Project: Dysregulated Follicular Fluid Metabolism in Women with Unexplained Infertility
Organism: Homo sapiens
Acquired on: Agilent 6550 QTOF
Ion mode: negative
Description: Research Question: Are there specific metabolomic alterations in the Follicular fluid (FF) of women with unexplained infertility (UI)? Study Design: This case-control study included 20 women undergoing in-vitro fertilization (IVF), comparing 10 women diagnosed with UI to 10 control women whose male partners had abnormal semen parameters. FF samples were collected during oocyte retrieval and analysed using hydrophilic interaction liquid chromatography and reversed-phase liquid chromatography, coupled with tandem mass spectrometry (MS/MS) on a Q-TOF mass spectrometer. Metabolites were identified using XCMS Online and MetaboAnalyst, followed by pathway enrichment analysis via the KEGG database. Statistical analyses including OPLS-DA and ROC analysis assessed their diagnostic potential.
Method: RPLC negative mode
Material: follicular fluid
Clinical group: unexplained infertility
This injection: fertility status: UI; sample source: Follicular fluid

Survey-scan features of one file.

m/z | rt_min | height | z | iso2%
357.1659 | 6.19 | 9.8e2 | - | -
164.9916 | 6.19 | 9.3e2 | - | -
473.1858 | 6.19 | 9.0e2 | - | -
176.8317 | 6.19 | 8.4e2 | - | -
399.0579 | 6.22 | 3.8e3 | - | -
390.9941 | 6.22 | 2.6e3 | - | -
277.1749 | 6.22 | 2.4e3 | - | -
150.8829 | 6.22 | 2.0e3 | - | -
488.9988 | 6.22 | 1.6e3 | - | -
433.2124 | 6.22 | 1.5e3 | - | -
521.0016 | 6.22 | 1.2e3 | - | -
415.1919 | 6.22 | 1.2e3 | - | -
405.1855 | 6.22 | 1.1e3 | - | -
715.0946 | 6.22 | 1.1e3 | - | -
283.1862 | 6.22 | 9.2e2 | - | -
377.1903 | 6.22 | 8.8e2 | - | -
419.2015 | 6.22 | 8.1e2 | - | -
313.9989 | 6.22 | 7.4e2 | - | -
335.0030 | 6.27 | 6.1e3 | - | -
388.0085 | 6.27 | 2.6e3 | - | -
391.2054 | 6.27 | 2.6e3 | - | -
400.9950 | 6.27 | 2.4e3 | - | -
427.1833 | 6.27 | 1.9e3 | - | -
353.0347 | 6.27 | 1.9e3 | - | -
422.0076 | 6.27 | 1.8e3 | - | -
754.1956 | 6.27 | 1.2e3 | - | -
250.9912 | 6.27 | 1.1e3 | - | -
455.1257 | 6.27 | 1.1e3 | - | -
209.8291 | 6.27 | 9.0e2 | - | -
732.2130 | 6.31 | 3.5e3 | 1 | 28
491.2507 | 6.31 | 2.2e3 | - | -
279.1530 | 6.31 | 1.9e3 | - | -
215.1604 | 6.31 | 1.7e3 | - | -
294.9779 | 6.31 | 1.6e3 | - | -
463.0025 | 6.31 | 1.5e3 | - | -
510.9981 | 6.31 | 1.3e3 | - | -
215.0071 | 6.31 | 1.1e3 | - | -
407.2002 | 6.31 | 1.1e3 | - | -
772.2047 | 6.31 | 9.0e2 | - | -
481.1571 | 6.32 | 4.4e3 | 1 | -
382.9984 | 6.32 | 2.8e3 | - | -
497.3261 | 6.32 | 2.0e3 | - | -
427.1810 | 6.32 | 1.9e3 | - | -
218.9854 | 6.32 | 1.8e3 | - | -
491.2243 | 6.32 | 1.7e3 | - | -
562.2862 | 6.32 | 1.6e3 | - | -
444.9991 | 6.32 | 1.5e3 | - | -
282.9961 | 6.32 | 1.5e3 | - | -
266.0979 | 6.32 | 1.5e3 | - | -
618.2726 | 6.32 | 1.4e3 | - | -
429.2585 | 6.32 | 1.4e3 | - | -
306.0631 | 6.32 | 1.1e3 | - | -
289.0024 | 6.32 | 1.0e3 | - | -
118.0268 | 6.32 | 9.6e2 | - | -
419.1632 | 6.32 | 9.5e2 | - | -
365.1826 | 6.34 | 3.9e3 | - | -
239.1600 | 6.34 | 2.8e3 | - | -
306.9906 | 6.34 | 2.3e3 | - | -
260.9900 | 6.34 | 2.0e3 | - | -
475.9757 | 6.34 | 9.8e2 | - | -
414.1968 | 6.39 | 2.7e3 | - | -
485.0669 | 6.39 | 2.4e3 | - | -
280.9879 | 6.39 | 2.3e3 | - | -
395.2000 | 6.39 | 2.1e3 | - | -
450.9945 | 6.39 | 2.0e3 | - | -
471.0000 | 6.39 | 1.7e3 | - | -
214.9908 | 6.39 | 1.7e3 | - | -
387.1761 | 6.39 | 1.6e3 | - | -
262.9922 | 6.39 | 1.5e3 | - | -
451.0321 | 6.39 | 1.5e3 | - | -
535.0030 | 6.39 | 1.5e3 | - | -
441.1631 | 6.39 | 1.4e3 | - | -
335.1478 | 6.39 | 1.4e3 | - | -
433.1782 | 6.39 | 1.0e3 | - | -
196.9988 | 6.39 | 9.7e2 | - | -
554.9998 | 6.39 | 8.9e2 | - | -
507.2884 | 6.39 | 8.4e2 | - | -
269.1245 | 6.39 | 8.2e2 | - | -
290.9863 | 6.43 | 2.6e3 | - | -
428.9945 | 6.43 | 2.2e3 | - | -
370.9907 | 6.43 | 2.1e3 | - | -
429.1897 | 6.43 | 1.7e3 | - | -
391.1716 | 6.43 | 1.7e3 | - | -
757.2955 | 6.43 | 1.7e3 | - | -
495.0067 | 6.43 | 1.6e3 | - | -
403.1652 | 6.43 | 1.3e3 | - | -
337.1599 | 6.43 | 1.2e3 | - | -
493.2310 | 6.43 | 1.2e3 | - | -
176.9936 | 6.43 | 1.2e3 | - | -
445.1818 | 6.43 | 1.1e3 | - | -
393.1851 | 6.43 | 1.0e3 | - | -
267.8442 | 6.43 | 9.0e2 | - | -
479.0266 | 6.50 | 2.4e3 | - | -
620.2901 | 6.50 | 2.1e3 | - | -
463.0052 | 6.50 | 1.8e3 | - | -
235.0928 | 6.50 | 1.4e3 | - | -
553.0004 | 6.50 | 1.1e3 | - | -
196.9830 | 6.50 | 1.1e3 | - | -
350.2022 | 6.50 | 1.0e3 | - | -
435.2317 | 6.50 | 9.5e2 | - | -
493.0894 | 6.50 | 9.0e2 | - | -
351.2118 | 6.50 | 8.4e2 | - | -
263.1595 | 6.50 | 8.1e2 | - | -
483.0481 | 6.52 | 3.3e3 | - | -
171.1348 | 6.52 | 1.7e3 | - | -
735.3133 | 6.52 | 1.5e3 | - | -
409.1636 | 6.52 | 1.5e3 | - | -
258.9886 | 6.52 | 1.3e3 | - | -
152.9923 | 6.52 | 1.0e3 | - | -
170.8294 | 6.52 | 9.4e2 | - | -
598.9872 | 6.52 | 8.7e2 | - | -
401.1586 | 6.52 | 8.1e2 | - | -
426.1136 | 6.54 | 6.2e3 | - | -
435.1396 | 6.54 | 3.3e3 | - | -
428.1172 | 6.54 | 3.0e3 | - | -
411.1780 | 6.54 | 2.6e3 | - | -
429.0669 | 6.54 | 2.5e3 | - | -
407.1345 | 6.54 | 1.9e3 | - | -
332.9875 | 6.54 | 1.9e3 | - | -
759.3079 | 6.54 | 1.4e3 | - | -
188.9937 | 6.54 | 1.3e3 | - | -
523.2014 | 6.54 | 1.2e3 | - | -
461.0728 | 6.54 | 1.1e3 | - | -
361.2318 | 6.54 | 1.0e3 | - | -
477.0276 | 6.58 | 2.6e3 | - | -
186.8707 | 6.58 | 2.4e3 | - | -
268.9882 | 6.58 | 2.2e3 | - | -
438.1350 | 6.58 | 2.0e3 | - | -
290.9998 | 6.58 | 1.6e3 | - | -
489.0793 | 6.58 | 1.3e3 | - | -
471.1527 | 6.58 | 1.1e3 | - | -
553.1417 | 6.58 | 1.0e3 | - | -
491.1853 | 6.58 | 1.0e3 | - | -
134.0702 | 6.58 | 1.0e3 | - | -
621.2889 | 6.58 | 9.8e2 | - | -
194.0789 | 6.58 | 9.5e2 | - | -
513.2578 | 6.58 | 8.8e2 | - | -
432.1808 | 6.61 | 2.8e3 | 1 | -
487.0784 | 6.61 | 2.7e3 | - | -
232.9837 | 6.61 | 1.7e3 | - | -
262.9886 | 6.61 | 1.6e3 | - | -
533.0084 | 6.61 | 1.5e3 | - | -
600.9918 | 6.61 | 9.7e2 | - | -
265.8443 | 6.66 | 2.6e3 | - | -
479.0349 | 6.66 | 2.6e3 | - | -
141.8652 | 6.66 | 2.2e3 | - | -
515.0094 | 6.66 | 2.1e3 | - | -
443.0828 | 6.66 | 1.9e3 | - | -
737.3257 | 6.66 | 1.5e3 | - | -
335.2156 | 6.66 | 1.5e3 | - | -
343.1863 | 6.66 | 1.4e3 | - | -
385.2303 | 6.66 | 1.4e3 | - | -
481.0639 | 6.66 | 1.4e3 | - | -
291.1556 | 6.66 | 7.9e2 | - | -
292.9828 | 6.68 | 3.1e3 | - | -
334.9930 | 6.68 | 2.6e3 | - | -
306.9881 | 6.68 | 2.2e3 | - | -
460.1978 | 6.68 | 1.5e3 | - | -
196.9866 | 6.68 | 1.3e3 | - | -
335.1810 | 6.68 | 1.2e3 | - | -
377.1859 | 6.68 | 1.1e3 | - | -
575.0141 | 6.68 | 1.1e3 | - | -
396.2068 | 6.68 | 1.1e3 | - | -
513.2394 | 6.68 | 1.0e3 | - | -
359.1812 | 6.68 | 1.0e3 | - | -
406.1383 | 6.68 | 9.0e2 | - | -
519.1830 | 6.68 | 8.5e2 | - | -
541.0139 | 6.69 | 2.0e3 | - | -
405.1861 | 6.69 | 1.6e3 | - | -
246.9903 | 6.69 | 1.6e3 | - | -
501.2093 | 6.69 | 1.4e3 | - | -
207.0984 | 6.69 | 1.2e3 | - | -
329.2256 | 6.69 | 1.1e3 | - | -
212.9933 | 6.69 | 1.1e3 | - | -
168.9871 | 6.69 | 1.0e3 | - | -
477.2062 | 6.69 | 9.8e2 | - | -
594.9986 | 6.69 | 9.4e2 | - | -
181.8342 | 6.69 | 8.4e2 | - | -
411.1838 | 6.71 | 3.0e3 | 1 | -
424.1481 | 6.71 | 2.9e3 | - | -
439.1287 | 6.71 | 2.7e3 | - | -
370.9921 | 6.71 | 2.6e3 | - | -
447.1594 | 6.71 | 2.4e3 | - | -
233.1492 | 6.71 | 2.0e3 | - | -
274.9888 | 6.71 | 1.7e3 | - | -
288.9852 | 6.71 | 1.7e3 | - | -
166.9200 | 6.71 | 1.5e3 | - | -
489.0854 | 6.71 | 1.4e3 | - | -
405.1807 | 6.71 | 1.4e3 | - | -
523.1940 | 6.71 | 1.0e3 | - | -
503.2213 | 6.71 | 1.0e3 | - | -
389.1895 | 6.73 | 3.9e3 | - | -
366.9952 | 6.73 | 2.7e3 | - | -
174.9964 | 6.73 | 8.6e2 | - | -
459.1935 | 6.77 | 3.5e3 | - | -
561.1757 | 6.77 | 1.3e3 | - | -
118.0265 | 6.77 | 1.1e3 | - | -
429.1222 | 6.81 | 5.6e3 | 1 | -
241.1754 | 6.81 | 2.5e3 | - | -
537.0072 | 6.81 | 1.9e3 | - | -
333.2015 | 6.81 | 1.1e3 | - | -
208.9976 | 6.81 | 1.1e3 | - | -
225.1081 | 6.81 | 1.1e3 | - | -
325.1942 | 6.81 | 1.0e3 | - | -
372.1709 | 6.87 | 3.2e3 | - | -
325.1420 | 6.87 | 2.6e3 | - | -
481.0580 | 6.87 | 1.6e3 | - | -
479.1655 | 6.87 | 1.3e3 | - | -
567.2284 | 6.87 | 1.1e3 | - | -
435.1961 | 6.87 | 1.1e3 | - | -
479.2526 | 6.87 | 1.1e3 | - | -
349.1955 | 6.88 | 3.1e3 | - | -
205.8349 | 6.88 | 2.6e3 | - | -
479.0603 | 6.88 | 2.5e3 | - | -
154.9888 | 6.88 | 2.1e3 | - | -
277.1373 | 6.88 | 1.6e3 | - | -
455.1767 | 6.88 | 1.6e3 | - | -
238.9918 | 6.88 | 1.5e3 | - | -
465.0463 | 6.88 | 1.4e3 | - | -
443.2054 | 6.88 | 1.3e3 | - | -
233.8579 | 6.88 | 1.3e3 | - | -
128.9932 | 6.88 | 1.3e3 | - | -
500.2852 | 6.88 | 1.2e3 | - | -
589.2933 | 6.88 | 9.8e2 | - | -
499.2746 | 6.92 | 3.7e3 | 1 | -
324.9885 | 6.92 | 3.5e3 | - | -
364.9925 | 6.92 | 2.8e3 | - | -
543.0165 | 6.92 | 1.8e3 | - | -
463.2142 | 6.92 | 1.7e3 | - | -
226.9901 | 6.92 | 1.6e3 | - | -
601.0018 | 6.92 | 1.3e3 | - | -
461.2027 | 6.92 | 1.2e3 | - | -
361.1989 | 6.92 | 1.1e3 | - | -
447.0579 | 6.92 | 1.1e3 | - | -
390.1927 | 6.92 | 1.0e3 | - | -
130.8856 | 6.97 | 3.1e3 | - | -
501.0247 | 6.97 | 2.4e3 | - | -
464.2939 | 6.97 | 2.3e3 | - | -
320.9862 | 6.97 | 2.3e3 | - | -
327.2103 | 6.97 | 2.1e3 | - | -
477.0764 | 6.97 | 1.9e3 | - | -
605.2911 | 6.97 | 1.8e3 | - | -
223.1655 | 6.97 | 1.6e3 | - | -
446.2814 | 6.97 | 1.4e3 | - | -
115.9173 | 6.97 | 1.3e3 | - | -
336.1720 | 6.97 | 1.3e3 | - | -
598.9986 | 6.97 | 1.2e3 | - | -
305.1699 | 6.97 | 9.4e2 | - | -
242.1747 | 6.97 | 8.4e2 | - | -
373.1925 | 7.01 | 3.0e3 | - | -
314.9851 | 7.01 | 2.6e3 | - | -
268.9978 | 7.01 | 2.2e3 | - | -
252.9873 | 7.01 | 2.0e3 | - | -
541.0038 | 7.01 | 1.7e3 | - | -
471.1567 | 7.01 | 1.1e3 | - | -
327.1580 | 7.05 | 5.0e3 | - | -
164.9232 | 7.05 | 3.2e3 | - | -
621.2919 | 7.05 | 3.0e3 | 1 | 43
417.2154 | 7.05 | 2.0e3 | - | -
161.8419 | 7.05 | 2.0e3 | - | -
262.9922 | 7.05 | 1.8e3 | - | -
307.1859 | 7.05 | 1.7e3 | - | -
377.2459 | 7.05 | 1.6e3 | - | -
198.9887 | 7.05 | 1.3e3 | - | -
503.0563 | 7.05 | 1.3e3 | - | -
331.1854 | 7.05 | 1.3e3 | - | -
373.2322 | 7.05 | 1.3e3 | - | -
637.2890 | 7.07 | 4.0e3 | 1 | 57
527.1985 | 7.07 | 3.5e3 | 1 | 43
344.9887 | 7.07 | 2.6e3 | - | -
357.1941 | 7.07 | 1.8e3 | - | -
282.9961 | 7.07 | 1.7e3 | - | -
196.9812 | 7.07 | 1.6e3 | - | -
212.9922 | 7.07 | 1.5e3 | - | -
573.2369 | 7.07 | 1.5e3 | - | -
461.2827 | 7.07 | 1.3e3 | - | -
329.1585 | 7.07 | 1.2e3 | - | -
312.2201 | 7.07 | 1.1e3 | - | -
219.0217 | 7.07 | 1.0e3 | - | -
415.2082 | 7.12 | 6.2e3 | 1 | -
713.4633 | 7.12 | 5.2e3 | - | -
290.9826 | 7.12 | 3.3e3 | - | -
477.2035 | 7.12 | 2.5e3 | - | -
569.0023 | 7.12 | 2.3e3 | - | -
537.2247 | 7.12 | 1.3e3 | - | -
144.9886 | 7.12 | 1.3e3 | - | -
384.1861 | 7.12 | 1.1e3 | - | -
312.9920 | 7.17 | 2.2e3 | - | -
202.9898 | 7.17 | 2.0e3 | - | -
494.0807 | 7.17 | 1.3e3 | - | -
573.0134 | 7.17 | 1.3e3 | - | -
433.2578 | 7.17 | 1.3e3 | - | -
229.8770 | 7.22 | 4.4e3 | - | -
221.1136 | 7.22 | 4.2e3 | - | -
356.9887 | 7.22 | 4.1e3 | - | -
383.1721 | 7.22 | 3.7e3 | - | -
330.9859 | 7.22 | 3.2e3 | - | -
398.9987 | 7.22 | 3.2e3 | - | -
278.9839 | 7.22 | 2.7e3 | - | -
248.9896 | 7.22 | 2.7e3 | - | -
501.0576 | 7.22 | 2.6e3 | - | -
469.2151 | 7.22 | 2.5e3 | - | -
975.4193 | 7.22 | 2.1e3 | - | -
385.1940 | 7.25 | 5.0e3 | 1 | -
460.2819 | 7.25 | 3.9e3 | - | -
479.2473 | 7.25 | 3.5e3 | - | -
350.9951 | 7.25 | 3.5e3 | - | -
296.9907 | 7.25 | 2.6e3 | - | -
310.9888 | 7.25 | 2.6e3 | - | -
450.3198 | 7.25 | 2.5e3 | - | -
300.9911 | 7.25 | 2.5e3 | - | -
282.9766 | 7.25 | 2.4e3 | - | -
174.9518 | 7.25 | 2.4e3 | - | -
583.2478 | 7.25 | 2.3e3 | - | -
457.0976 | 7.25 | 1.9e3 | - | -
476.2295 | 7.25 | 1.8e3 | - | -
199.1659 | 7.25 | 1.7e3 | - | -
603.2854 | 7.25 | 1.6e3 | - | -
619.2752 | 7.25 | 1.6e3 | - | -
132.8830 | 7.25 | 1.5e3 | - | -
424.2390 | 7.30 | 4.7e3 | 1 | -
304.9837 | 7.30 | 4.5e3 | - | -
474.2308 | 7.30 | 4.2e3 | - | -
322.9891 | 7.30 | 3.8e3 | - | -
382.9968 | 7.30 | 3.6e3 | - | -
977.4321 | 7.30 | 3.4e3 | 1 | -
318.9888 | 7.30 | 3.3e3 | - | -
442.9996 | 7.30 | 2.6e3 | - | -
170.9841 | 7.30 | 2.5e3 | - | -
565.0112 | 7.30 | 2.4e3 | - | -
541.2160 | 7.30 | 2.1e3 | - | -
224.9922 | 7.30 | 1.9e3 | - | -
603.2747 | 7.30 | 1.8e3 | - | -
419.2363 | 7.30 | 1.6e3 | - | -
468.2124 | 7.30 | 1.5e3 | - | -
592.0789 | 7.30 | 1.4e3 | - | -
551.2402 | 7.30 | 1.3e3 | - | -
152.9922 | 7.30 | 1.1e3 | - | -
447.1279 | 7.37 | 6.2e3 | 1 | -
354.9855 | 7.37 | 4.2e3 | - | -
469.0044 | 7.37 | 3.0e3 | - | -
252.9854 | 7.37 | 2.1e3 | - | -
294.9849 | 7.37 | 1.9e3 | - | -
472.2856 | 7.37 | 1.9e3 | - | -
250.9895 | 7.37 | 1.5e3 | - | -
463.2563 | 7.37 | 1.4e3 | - | -
267.1908 | 7.44 | 4.4e3 | - | -
316.9820 | 7.44 | 4.0e3 | - | -
362.9918 | 7.44 | 4.0e3 | - | -
402.9934 | 7.44 | 3.2e3 | - | -
243.1909 | 7.44 | 2.7e3 | - | -
491.2142 | 7.44 | 2.2e3 | - | -
162.9952 | 7.44 | 1.9e3 | - | -
291.0001 | 7.44 | 1.9e3 | - | -
506.1900 | 7.44 | 1.3e3 | - | -
337.2320 | 7.50 | 6.2e3 | 1 | -
487.0065 | 7.50 | 4.6e3 | - | -
408.9896 | 7.50 | 4.1e3 | - | -
427.2083 | 7.50 | 4.0e3 | 1 | -
376.9886 | 7.50 | 3.9e3 | - | -
417.2906 | 7.50 | 3.9e3 | - | -
336.9882 | 7.50 | 3.8e3 | - | -
317.2053 | 7.50 | 3.4e3 | - | -
231.8741 | 7.50 | 3.2e3 | - | -
339.1585 | 7.50 | 3.1e3 | - | -
178.9883 | 7.50 | 2.7e3 | - | -
306.9890 | 7.50 | 2.7e3 | - | -
284.9901 | 7.50 | 2.5e3 | - | -
252.9874 | 7.50 | 2.5e3 | - | -
479.3285 | 7.50 | 2.1e3 | - | -
140.9921 | 7.50 | 2.0e3 | - | -
508.2519 | 7.50 | 1.7e3 | - | -
461.2874 | 7.50 | 1.5e3 | - | -
247.1314 | 7.50 | 1.5e3 | - | -
285.2000 | 7.50 | 1.4e3 | - | -
447.2317 | 7.55 | 5.1e3 | - | -
396.9890 | 7.55 | 4.3e3 | - | -
342.9840 | 7.55 | 3.8e3 | - | -
328.9804 | 7.55 | 3.6e3 | - | -
358.9890 | 7.55 | 3.5e3 | - | -
370.9886 | 7.55 | 3.1e3 | - | -
286.9888 | 7.55 | 3.0e3 | - | -
604.2429 | 7.55 | 2.1e3 | 1 | 63
270.9774 | 7.55 | 2.0e3 | - | -
539.2314 | 7.55 | 1.8e3 | - | -
186.9941 | 7.55 | 1.8e3 | - | -
511.0697 | 7.55 | 1.7e3 | - | -
225.1804 | 7.55 | 1.7e3 | - | -
262.9947 | 7.55 | 1.6e3 | - | -
619.0066 | 7.55 | 1.5e3 | - | -
208.9966 | 7.55 | 1.3e3 | - | -
341.1727 | 7.62 | 6.2e3 | - | -
506.2568 | 7.62 | 4.5e3 | - | -
348.9892 | 7.62 | 4.2e3 | - | -
394.9903 | 7.62 | 3.7e3 | - | -
399.2827 | 7.62 | 3.7e3 | - | -
329.2052 | 7.62 | 3.6e3 | - | -
384.9891 | 7.62 | 3.4e3 | - | -
330.9889 | 7.62 | 3.2e3 | - | -
326.9874 | 7.62 | 2.7e3 | - | -
